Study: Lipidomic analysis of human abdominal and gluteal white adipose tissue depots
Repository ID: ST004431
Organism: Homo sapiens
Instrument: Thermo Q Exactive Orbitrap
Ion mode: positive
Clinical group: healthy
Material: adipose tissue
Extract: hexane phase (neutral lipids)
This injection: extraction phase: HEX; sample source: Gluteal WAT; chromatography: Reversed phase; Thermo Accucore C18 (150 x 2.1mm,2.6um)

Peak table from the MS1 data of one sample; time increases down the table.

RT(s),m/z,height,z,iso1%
1691,541.452,7.5e4,-,-
1694,452.323,9.0e5,-,-
1694,402.825,2.0e5,-,-
1694,400.828,2.0e5,-,-
1694,319.225,1.0e5,-,-
1694,780.671,7.7e4,-,-
1697,312.226,1.0e5,-,-
1697,334.837,1.0e5,-,-
1697,363.172,9.5e4,-,-
1697,424.203,8.9e4,-,-
1697,341.094,7.9e4,-,-
1697,310.239,7.7e4,-,-
1697,656.583,7.6e4,-,-
1697,699.598,7.6e4,-,-
1702,328.012,1.8e5,-,-
1702,448.351,1.1e5,-,-
1702,452.235,8.4e4,-,-
1702,869.699,8.3e4,-,-
1702,480.369,6.9e4,-,-
1704,470.813,1.5e5,-,-
1704,325.238,8.5e4,-,-
1707,618.350,2.9e5,-,-
1707,654.333,2.7e5,-,-
1707,665.462,1.0e5,-,-
1707,740.640,9.9e4,-,-
1707,454.294,9.0e4,-,-
1710,401.218,1.4e5,-,-
1712,712.609,8.0e4,-,-
1715,277.129,2.2e5,-,-
1715,260.950,8.6e4,-,-
1715,924.752,8.4e4,-,-
1718,298.348,1.4e5,-,-
1718,371.327,8.9e4,-,-
1720,429.844,1.1e5,-,-
1720,271.190,8.8e4,-,-
1720,836.736,8.6e4,-,-
1723,619.353,9.4e4,-,-
1726,464.375,9.4e4,-,-
1726,615.487,8.8e4,-,-
1726,773.276,8.2e4,-,-
1728,438.380,6.1e5,-,-
1728,495.835,1.5e5,-,-
1728,563.823,1.4e5,-,-
1728,363.311,9.1e4,-,-
1728,476.360,8.8e4,-,-
1728,363.931,8.8e4,-,-
1728,522.386,8.2e4,-,-
1728,565.820,7.6e4,-,-
1731,269.175,1.0e5,-,-
1731,341.094,7.8e4,-,-
1731,541.452,7.6e4,-,-
1734,279.180,1.1e5,-,-
1734,340.929,1.0e5,-,-
1736,267.173,2.0e5,-,-
1736,289.274,1.4e5,-,-
1736,442.371,1.3e5,-,-
1736,508.386,9.2e4,-,-
1736,767.660,9.1e4,-,-
1739,256.264,1.8e5,-,-
1739,698.594,7.8e4,-,-
1742,284.962,3.8e5,-,-
1742,486.380,9.4e4,-,-
1742,351.253,9.1e4,-,-
1742,924.752,8.0e4,-,-
1742,367.247,8.0e4,-,-
1742,656.583,7.6e4,-,-
1744,291.872,7.6e4,-,-
1750,687.203,7.2e4,-,-
1752,333.301,1.0e5,-,-
1758,648.464,9.5e4,-,-
1758,869.698,8.1e4,-,-
1760,742.763,9.2e4,-,-
1760,450.358,7.7e4,-,-
1763,644.495,1.3e5,-,-
1763,766.693,8.7e4,-,-
1763,325.238,8.4e4,-,-
1766,308.280,1.4e5,-,-
1766,837.773,1.0e5,-,-
1766,335.257,8.6e4,-,-
1768,464.913,7.9e4,-,-
1771,604.539,1.1e5,-,-
1771,420.333,9.0e4,-,-
1771,341.233,8.5e4,-,-
1774,342.869,3.3e5,-,-
1774,552.198,1.1e5,-,-
1776,267.196,7.7e5,-,-
1776,284.295,4.2e5,-,-
1776,454.294,9.5e4,-,-
1776,362.227,8.1e4,-,-
1779,773.276,7.8e4,-,-
1784,890.781,3.2e5,-,-
1784,377.327,1.2e5,-,-
1784,550.219,1.0e5,-,-
1784,257.137,8.7e4,-,-
1784,476.330,7.8e4,-,-
1784,341.094,7.2e4,-,-
1787,476.360,8.6e4,-,-
1792,712.609,8.9e4,-,-
1792,497.832,8.8e4,-,-
1792,305.173,8.1e4,-,-
1795,528.426,1.0e5,-,-
1795,325.238,8.5e4,-,-
1795,954.759,8.1e4,-,-
1795,276.879,7.7e4,-,-
1798,918.812,1.5e5,-,-
1798,513.420,1.1e5,-,-
1798,363.311,8.9e4,-,-
1798,808.749,8.6e4,-,-
1798,698.594,8.4e4,-,-
1800,310.238,8.7e4,-,-
1803,330.009,1.8e5,-,-
1803,282.280,7.7e4,-,-
1806,369.889,2.2e5,-,-
1806,493.351,1.7e5,-,-
1806,549.415,1.7e5,-,-
1806,665.462,9.2e4,-,-
1806,371.327,8.8e4,-,-
1806,285.299,8.8e4,-,-
1808,312.363,7.2e5,-,-
1808,286.959,3.6e5,-,-
1808,556.443,2.9e5,1,32
1808,284.911,2.3e5,-,-
1808,288.956,1.3e5,-,-
1808,470.334,9.0e4,-,-
1808,352.247,8.2e4,-,-
1808,357.301,7.8e4,-,-
1811,571.462,1.3e5,-,-
1811,371.102,9.1e4,-,-
1811,294.241,8.3e4,-,-
1811,725.613,7.8e4,-,-
1814,865.770,1.3e5,-,-
1814,928.834,1.1e5,-,-
1814,919.816,1.0e5,-,-
1814,342.228,9.0e4,-,-
1814,337.217,8.3e4,-,-
1814,687.203,7.2e4,-,-
1819,265.217,2.0e5,-,-
1819,507.861,9.1e4,-,-
1822,373.296,8.9e4,-,-
1822,497.832,7.9e4,-,-
1824,540.448,2.5e5,-,-
1824,864.765,1.8e5,-,-
1824,272.223,9.6e4,-,-
1824,263.165,9.5e4,-,-
1824,575.849,9.3e4,-,-
1824,656.583,8.6e4,-,-
1824,420.333,8.4e4,-,-
1824,437.347,8.1e4,-,-
1827,267.159,1.0e5,-,-
1827,829.726,8.6e4,-,-
1827,648.464,7.5e4,-,-
1830,792.673,1.1e5,-,-
1830,335.257,8.9e4,-,-
1830,297.207,8.0e4,-,-
1835,416.355,1.0e5,-,-
1835,596.438,8.9e4,-,-
1838,512.417,3.9e5,-,-
1838,344.866,2.1e5,-,-
1838,570.438,1.0e5,-,-
1838,351.253,9.3e4,-,-
1838,294.241,8.6e4,-,-
1838,252.204,7.9e4,-,-
1838,426.219,7.4e4,-,-
1840,453.399,9.0e4,-,-
1840,367.247,8.3e4,-,-
1840,767.785,8.1e4,-,-
1840,371.327,7.6e4,-,-
1843,285.299,8.9e4,-,-
1843,363.172,8.5e4,-,-
1843,768.707,8.4e4,-,-
1848,556.944,8.0e4,-,-
1851,392.938,8.8e4,-,-
1851,378.901,8.8e4,-,-
1851,325.238,7.6e4,-,-
1851,834.756,7.5e4,-,-
1853,340.294,1.0e5,-,-
1853,470.334,8.2e4,-,-
1853,359.859,7.9e4,-,-
1856,258.137,9.7e4,-,-
1856,528.426,8.3e4,-,-
1856,352.985,7.5e4,-,-
1859,415.274,3.3e5,-,-
1859,442.302,2.2e5,-,-
1859,455.314,1.7e5,-,-
1861,553.461,1.2e5,-,-
1861,532.386,1.2e5,-,-
1861,335.221,1.1e5,-,-
1861,596.901,7.1e4,-,-
1864,614.484,2.6e5,-,-
1864,699.798,1.1e5,-,-
1864,421.889,1.1e5,-,-
1864,857.755,9.7e4,-,-
1864,507.861,9.1e4,-,-
1864,341.094,7.8e4,-,-
1864,531.410,7.3e4,-,-
1867,635.881,9.6e4,-,-
1867,420.969,8.7e4,-,-
1867,342.228,8.3e4,-,-
1867,310.238,7.9e4,-,-
1869,742.763,1.3e5,-,-
1869,293.174,1.1e5,-,-
1869,420.333,7.9e4,-,-
1875,253.180,1.8e5,-,-
1875,468.816,1.7e5,-,-
1875,672.779,1.5e5,-,-
1875,810.753,1.1e5,-,-
1875,712.609,8.6e4,-,-
1875,855.830,8.3e4,-,-
1878,410.857,6.3e5,-,-
1878,614.820,4.0e5,-,-
1878,888.766,1.9e5,-,-
1878,538.801,1.6e5,-,-
1878,606.788,1.5e5,-,-
1878,808.751,9.1e4,-,-
1880,391.108,1.9e5,-,-
1880,536.804,1.6e5,-,-
1880,886.768,1.5e5,-,-
1880,356.289,8.3e4,-,-
1880,427.246,8.2e4,-,-
1880,373.296,7.9e4,-,-
1880,773.276,7.1e4,-,-
1883,261.077,1.8e5,-,-
1883,674.776,1.3e5,-,-
1883,371.102,8.6e4,-,-
1883,575.848,8.1e4,-,-
1883,305.173,7.5e4,-,-
1883,846.487,7.5e4,-,-
1886,604.791,1.4e5,-,-
1886,459.303,9.4e4,-,-
1886,299.147,8.6e4,-,-
1886,353.231,8.0e4,-,-
1886,269.137,7.5e4,-,-
1886,478.928,7.4e4,-,-
1888,350.988,2.2e5,-,-
1888,381.226,1.1e5,-,-
1888,478.179,8.5e4,-,-
1888,341.233,8.4e4,-,-
1891,385.236,1.5e5,-,-
1894,325.238,9.5e4,-,-
1894,792.674,9.2e4,-,-
1894,522.386,8.4e4,-,-
1894,693.839,8.0e4,-,-
1896,454.294,1.1e5,-,-
1896,416.355,8.9e4,-,-
1896,932.793,8.5e4,-,-
1899,430.244,1.9e5,-,-
1899,251.164,1.1e5,-,-
1902,429.262,1.9e5,-,-
1902,351.253,1.0e5,-,-
1902,836.736,9.1e4,-,-
1904,367.247,7.6e4,-,-
1907,478.845,5.0e5,-,-
1907,521.383,2.8e5,-,-
1907,556.945,9.0e4,-,-
1907,453.399,8.9e4,-,-
1907,448.351,8.8e4,-,-
1907,363.172,8.2e4,-,-
1907,913.787,7.3e4,-,-
1910,616.817,2.5e5,-,-
1910,750.795,2.5e5,-,-
1910,628.500,1.2e5,-,-
1910,420.969,9.7e4,-,-
1910,425.135,9.4e4,-,-
1912,658.511,2.1e5,-,-
1912,584.474,2.0e5,-,-
1912,740.766,1.1e5,-,-
1912,285.299,9.4e4,-,-
1912,919.816,8.8e4,-,-
1912,286.908,8.6e4,-,-
1912,835.769,8.1e4,-,-
1912,335.257,8.0e4,-,-
1912,596.901,7.9e4,-,-
1912,1022.745,7.7e4,-,-
1912,341.269,7.6e4,-,-
1915,497.832,8.3e4,-,-
1915,478.179,7.4e4,-,-
1918,820.780,1.3e5,-,-
1918,497.425,9.9e4,-,-
1918,837.773,9.0e4,-,-
1918,698.594,8.5e4,-,-
1920,546.833,4.6e5,-,-
1920,412.854,4.0e5,-,-
1920,548.830,2.9e5,-,-
1920,469.330,2.4e5,-,-
1920,684.804,2.2e5,-,-
1920,752.792,1.9e5,-,-
1920,659.289,1.8e5,-,-
1920,439.873,1.2e5,-,-
1920,592.542,1.1e5,-,-
1920,518.371,9.7e4,-,-
1920,531.410,8.9e4,-,-
1920,575.848,8.5e4,-,-
1920,272.223,8.2e4,-,-
1920,337.217,7.6e4,-,-
1923,393.300,8.3e5,-,-
1923,441.299,7.0e5,-,-
1923,429.241,6.8e5,-,-
1923,818.782,1.9e5,-,-
1923,686.441,1.3e5,-,-
1923,857.754,7.4e4,-,-
1926,489.877,1.0e5,-,-
1926,890.820,8.0e4,-,-
1928,337.236,1.2e5,-,-
1928,450.897,1.1e5,-,-
1928,470.334,8.8e4,-,-
1928,930.849,8.8e4,-,-
1928,604.539,8.0e4,-,-
1928,766.693,7.2e4,-,-
1931,354.895,4.0e5,-,-
1931,425.216,3.8e5,-,-
1931,336.129,3.8e5,-,-
1931,394.303,2.4e5,-,-
1931,916.797,1.4e5,-,-
1931,363.172,9.8e4,-,-
1934,284.994,1.4e5,-,-
1934,488.957,1.4e5,-,-
1934,464.913,1.1e5,-,-
1934,522.386,9.5e4,-,-
1934,702.538,9.3e4,-,-
1934,557.446,9.1e4,-,-
1934,448.351,8.4e4,-,-
1936,352.898,1.2e6,-,-
1936,682.807,3.1e5,-,-
1936,569.435,2.0e5,-,-
1936,954.757,1.2e5,-,-
1936,507.861,1.1e5,-,-
1936,279.181,9.9e4,-,-
1936,615.487,9.0e4,-,-
1936,834.757,8.8e4,-,-
1936,643.836,8.1e4,-,-
1941,480.842,3.1e5,-,-
1941,685.437,2.6e5,-,-
1941,335.257,8.8e4,-,-
1941,351.253,8.8e4,-,-
1944,429.844,9.9e4,-,-
1944,260.949,9.0e4,-,-
1944,453.399,8.2e4,-,-
1947,385.155,1.9e5,-,-
1947,518.885,9.0e4,-,-
1949,437.876,3.7e5,-,-
1949,558.858,3.7e5,-,-
1949,505.864,2.8e5,-,-
1949,641.839,2.8e5,-,-
1949,573.851,2.7e5,-,-
1949,709.826,2.0e5,-,-
1949,301.901,9.2e4,-,-
1952,349.061,2.6e5,-,-
1952,777.814,1.5e5,-,-
1952,845.801,1.3e5,-,-
1952,913.788,9.6e4,-,-
1955,556.861,1.3e6,-,-
1955,624.849,1.1e6,1,10
1955,447.905,1.1e6,-,-
1955,692.836,9.3e5,1,12
1955,760.824,8.1e5,1,19
1955,828.811,6.9e5,-,-
1955,379.917,6.3e5,-,-
1955,259.133,6.1e5,-,-
1955,651.868,6.0e5,-,-
1955,422.883,5.4e5,-,-
1955,719.855,5.4e5,-,-
1955,299.111,4.9e5,-,-
1955,896.799,4.3e5,-,-
1955,964.786,4.0e5,-,-
1955,490.870,4.0e5,-,-
1955,332.332,3.5e5,-,-
1955,365.106,3.5e5,-,-
1955,343.296,3.1e5,-,-
1955,1032.773,2.9e5,-,-
1955,311.930,2.9e5,-,-
1955,348.991,2.5e5,-,-
1955,340.358,2.4e5,-,-
1955,417.346,2.2e5,-,-
1955,830.809,2.2e5,-,-
1955,1100.761,1.9e5,-,-
1955,342.374,1.8e5,-,-
1955,651.336,1.6e5,-,-
1955,258.137,1.3e5,-,-
1955,319.225,1.1e5,-,-
1957,872.833,1.2e6,-,-
1957,256.963,1.1e6,-,-
1957,1178.778,9.7e5,-,-
1957,940.820,9.2e5,-,-
1957,515.893,8.0e5,-,-
1957,270.978,7.7e5,-,-
1957,668.871,7.4e5,-,-
1957,583.881,7.4e5,-,-
1957,273.168,7.3e5,-,-
1957,423.200,7.1e5,1,18
1957,1008.809,6.6e5,-,-
1957,451.231,6.3e5,1,26
1957,460.925,6.0e5,-,-
1957,528.913,4.7e5,-,-
1957,596.900,4.3e5,-,-
1957,787.842,4.3e5,-,-
1957,664.888,3.9e5,-,-
1957,474.941,3.8e5,-,-
1957,855.830,3.7e5,-,-
1957,542.929,3.3e5,-,-
1957,384.208,3.3e5,-,-
